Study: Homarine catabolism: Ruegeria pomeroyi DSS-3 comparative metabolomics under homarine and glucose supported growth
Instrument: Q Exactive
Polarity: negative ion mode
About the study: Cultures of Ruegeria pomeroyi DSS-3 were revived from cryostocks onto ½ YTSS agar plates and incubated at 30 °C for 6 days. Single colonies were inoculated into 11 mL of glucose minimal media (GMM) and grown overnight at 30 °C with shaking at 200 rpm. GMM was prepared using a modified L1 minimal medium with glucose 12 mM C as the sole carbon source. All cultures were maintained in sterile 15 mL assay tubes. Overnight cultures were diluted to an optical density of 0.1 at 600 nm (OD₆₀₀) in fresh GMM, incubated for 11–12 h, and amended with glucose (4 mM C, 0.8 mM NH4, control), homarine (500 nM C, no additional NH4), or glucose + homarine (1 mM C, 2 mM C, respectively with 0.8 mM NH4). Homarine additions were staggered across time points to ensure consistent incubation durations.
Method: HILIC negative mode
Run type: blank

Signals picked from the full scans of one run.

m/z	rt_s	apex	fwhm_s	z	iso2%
168.0770	1267	3.8e4	9	-	-
176.0457	1268	5.4e4	14	-	-
93.0445	1268	3.8e4	5	-	-
96.0441	1268	3.6e4	9	-	-
112.0028	1269	3.7e4	16	-	-
96.9762	1270	1.2e5	29	-	-
61.0162	1270	8.2e4	13	-	-
116.9584	1271	3.7e4	10	-	-
61.0023	1272	9.9e4	9	-	-
141.0658	1272	4.6e4	41	-	-
115.0752	1273	1.9e5	44	-	-
137.0345	1274	1.4e5	44	-	-
243.0998	1274	4.0e4	12	-	-
215.0933	1274	3.4e4	8	-	-
107.0238	1275	2.4e5	60	-	-
258.9209	1275	6.5e4	20	-	-
182.0562	1275	4.8e4	17	-	-
177.0410	1275	4.5e4	31	-	-
79.0289	1276	4.0e4	10	-	-
120.9711	1276	3.7e4	6	-	-
228.0695	1277	3.9e4	20	-	-
153.0296	1277	3.8e4	15	-	-
188.9386	1277	3.5e4	7	-	-
82.0478	1277	3.5e4	11	-	-
96.9836	1278	4.1e4	28	-	-
134.9808	1278	3.4e4	18	-	-
199.0618	1278	4.4e4	15	-	-
61.0267	1278	4.0e4	21	-	-
235.1208	1278	3.7e4	11	-	-
105.9347	1279	3.9e4	9	-	-
172.0506	1280	3.5e4	25	-	-
155.0452	1281	4.4e4	28	-	-
123.0300	1283	4.4e4	40	-	-
172.9695	1283	4.1e4	45	-	-
156.9074	1284	1.7e5	62	-	-
226.8050	1284	5.2e4	46	-	-
149.0346	1284	4.1e4	30	-	-
61.0260	1285	5.6e4	64	-	-
199.1698	1285	5.1e4	54	-	-
61.0083	1285	5.0e4	11	-	-
157.9083	1286	4.2e4	36	-	-
147.0302	1287	6.2e4	59	-	-
126.0185	1287	3.9e4	7	-	-
127.0501	1288	1.2e5	51	-	-
117.0909	1288	5.3e4	98	-	-
131.0352	1289	3.2e5	24	-	-
82.0398	1289	3.1e5	67	-	-
140.0454	1289	1.4e5	40	-	-
134.0712	1289	9.8e4	59	-	-
159.0303	1289	5.6e4	16	-	-
207.0882	1289	5.3e4	29	-	-
144.9744	1289	5.3e4	27	-	-
85.0031	1289	5.2e4	17	-	-
158.0714	1289	4.9e4	35	-	-
176.0570	1289	4.6e4	9	-	-
99.0551	1289	4.0e4	21	-	-
116.9583	1289	3.7e4	9	-	-
122.0236	1289	3.4e4	11	-	-
200.0935	1290	5.1e4	26	-	-
158.9077	1292	6.7e4	46	-	-
203.0568	1292	5.2e4	41	-	-
61.0024	1293	1.6e5	9	-	-
61.0165	1293	6.9e4	10	-	-
147.0189	1293	3.7e4	6	-	-
94.0398	1294	4.4e4	10	-	-
125.0345	1297	2.6e5	32	-	-
61.0167	1297	6.0e4	10	-	-
165.0406	1297	5.1e4	49	-	-
149.0538	1297	4.9e4	10	-	-
181.0722	1297	4.1e4	18	-	-
61.0368	1297	4.0e4	12	-	-
226.0730	1297	4.0e4	19	-	-
165.0183	1297	3.7e4	15	-	-
234.0994	1297	3.5e4	13	-	-
125.0710	1297	3.5e4	11	-	-
108.0443	1297	3.4e4	11	-	-
105.0445	1297	3.5e5	52	-	-
115.0752	1297	1.7e5	20	-	-
174.0776	1297	5.6e4	33	-	-
146.0543	1297	5.4e4	51	-	-
199.0618	1297	4.8e4	22	-	-
196.0621	1297	4.5e4	69	-	-
115.0500	1297	4.2e4	46	-	-
151.0695	1297	3.8e4	8	-	-
284.2675	1297	3.7e4	15	-	-
218.1041	1297	3.5e4	11	-	-
155.0351	1297	3.4e4	8	-	-
95.0601	1298	4.7e4	46	-	-
134.9808	1298	4.7e4	7	-	-
169.0510	1298	4.2e4	24	-	-
229.0839	1298	4.1e4	25	-	-
160.0699	1298	3.9e4	9	-	-
189.0409	1298	3.7e4	8	-	-
137.0539	1299	4.4e4	9	-	-
244.0835	1299	3.7e4	8	-	-
122.0236	1299	3.6e4	6	-	-
190.0615	1299	3.5e4	16	-	-
180.0407	1299	3.3e4	12	-	-
238.8882	1300	4.5e4	19	-	-
102.0184	1300	4.2e4	23	-	-
156.0404	1300	4.2e4	37	-	-
158.0350	1301	4.1e4	12	-	-
135.0382	1301	3.5e4	15	-	-
160.9090	1303	5.7e4	70	-	-
188.9386	1303	4.0e4	12	-	-
122.0712	1303	3.8e4	11	-	-
248.9730	1305	3.9e4	36	-	-
103.0387	1305	3.8e4	12	-	-
117.0446	1306	4.4e4	42	-	-
218.0680	1306	4.1e4	21	-	-
61.0089	1306	3.9e4	11	-	-
284.2677	1307	4.4e4	9	-	-
232.9241	1307	3.4e4	7	-	-
172.0507	1308	5.6e4	13	-	-
217.0725	1308	4.7e4	40	-	-
255.0998	1308	4.2e4	36	-	-
133.0395	1309	1.3e5	6	-	-
115.0289	1309	5.3e4	19	-	-
230.1043	1309	5.1e4	9	-	-
246.0992	1309	5.0e4	6	-	-
137.0539	1309	4.3e4	9	-	-
210.0779	1310	5.7e4	24	-	-
121.0588	1310	3.8e4	8	-	-
190.0615	1312	3.7e4	13	-	-
141.0658	1313	4.3e4	29	-	-
143.0703	1313	3.5e4	13	-	-
158.0462	1314	7.6e4	20	-	-
200.0572	1314	5.3e4	62	-	-
105.9346	1314	4.4e4	7	-	-
123.0300	1314	4.4e4	12	-	-
167.0566	1314	4.4e4	31	-	-
94.0398	1314	3.6e4	16	-	-
112.0028	1314	3.4e4	22	-	-
71.0125	1315	4.4e4	26	-	-
97.0031	1315	4.3e4	50	-	-
127.0136	1315	3.5e4	11	-	-
215.0683	1315	3.5e4	6	-	-
154.9463	1315	1.1e5	93	-	-
200.0936	1315	4.8e4	30	-	-
134.9808	1315	4.1e4	12	-	-
241.0841	1315	4.0e4	17	-	-
213.0877	1315	3.6e4	11	-	-
246.9296	1316	6.8e4	71	-	-
61.0258	1316	5.8e4	37	-	-
157.0111	1316	5.6e4	91	-	-
176.0819	1316	4.5e4	41	-	-
102.9874	1316	4.4e4	71	-	-
243.0998	1316	4.0e4	37	-	-
112.0503	1316	3.9e4	14	-	-
244.0836	1316	3.8e4	8	-	-
93.0445	1316	3.7e4	4	-	-
61.0140	1317	7.3e4	9	-	-
328.9249	1318	4.3e4	26	-	-
61.0162	1319	5.6e4	16	-	-
115.0056	1319	3.8e4	7	-	-
188.9387	1319	3.5e4	6	-	-
78.9577	1320	4.5e4	74	-	-
283.6372	1320	3.7e4	63	-	-
214.0810	1321	9.1e4	9	-	-
147.0190	1322	3.8e4	9	-	-
173.9566	1323	5.5e4	30	-	-
133.9839	1323	3.9e4	28	-	-
102.9874	1324	3.7e4	15	-	-
406.9024	1325	3.6e4	8	-	-
118.9408	1326	3.9e4	11	-	-
232.9241	1326	3.6e4	8	-	-
61.0082	1327	5.8e4	6	-	-
61.0032	1327	5.3e4	9	-	-
99.0551	1327	4.0e4	27	-	-
169.0510	1328	3.7e4	13	-	-
61.0051	1329	5.1e4	6	-	-
71.0125	1329	4.4e4	9	-	-
61.0270	1330	5.3e4	18	-	-
158.9077	1330	4.2e4	17	-	-
94.9917	1331	3.1e5	92	-	-
148.0619	1332	4.4e4	13	-	-
164.0649	1332	4.1e4	28	-	-
119.0351	1332	4.0e4	14	-	-
156.0405	1332	3.9e4	11	-	-
123.0381	1333	4.3e4	32	-	-
188.9387	1333	4.1e4	7	-	-
168.0769	1333	3.5e4	27	-	-
127.0137	1333	3.3e4	12	-	-
228.9316	1333	4.3e4	10	-	-
144.9744	1333	3.7e4	24	-	-
256.8904	1334	4.5e4	31	-	-
284.2675	1336	4.3e4	13	-	-
126.0186	1336	3.3e4	9	-	-
248.9730	1337	3.7e4	23	-	-
243.0996	1337	3.6e4	5	-	-
140.0454	1338	1.2e5	16	-	-
115.0500	1338	5.1e4	40	-	-
94.0398	1338	4.5e4	12	-	-
83.0318	1338	3.6e4	5	-	-
213.0879	1338	3.5e4	12	-	-
159.0302	1339	5.3e4	15	-	-
172.0508	1339	4.7e4	17	-	-
71.0125	1340	4.6e4	10	-	-
61.0046	1340	4.0e4	9	-	-
206.9517	1341	4.0e4	7	-	-
